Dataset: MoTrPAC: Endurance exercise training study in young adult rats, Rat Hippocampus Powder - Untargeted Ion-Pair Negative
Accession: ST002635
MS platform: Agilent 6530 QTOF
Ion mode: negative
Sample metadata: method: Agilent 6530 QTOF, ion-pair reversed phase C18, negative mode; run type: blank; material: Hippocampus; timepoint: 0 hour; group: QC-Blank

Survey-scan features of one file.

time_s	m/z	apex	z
404	436.946	1.5e3	-
404	378.903	1.4e3	-
404	536.915	1.4e3	-
404	566.966	1.3e3	-
404	543.005	1.3e3	-
404	692.916	1.2e3	-
404	538.923	1.2e3	-
404	638.888	1.1e3	-
404	784.904	1.1e3	-
404	452.933	9.5e2	-
404	352.948	9.4e2	-
404	374.932	8.6e2	-
404	212.947	7.3e2	-
405	706.950	1.7e3	-
405	492.933	1.5e3	-
405	724.936	1.4e3	-
405	500.107	1.1e3	-
405	358.942	1.0e3	-
405	590.961	9.7e2	-
405	497.000	9.7e2	-
405	532.972	9.4e2	-
405	164.889	8.7e2	-
405	712.882	8.5e2	-
405	910.962	8.0e2	-
405	454.912	7.3e2	-
406	824.916	1.4e3	-
406	788.952	1.4e3	-
406	526.968	1.1e3	-
406	508.953	1.1e3	-
406	605.976	1.0e3	-
406	748.943	8.9e2	-
406	690.961	8.3e2	-
406	426.987	7.5e2	-
407	564.970	1.6e3	-
407	588.979	1.6e3	-
407	762.964	1.1e3	-
407	656.941	1.1e3	-
407	520.956	1.1e3	-
407	532.920	1.0e3	-
407	502.941	1.0e3	-
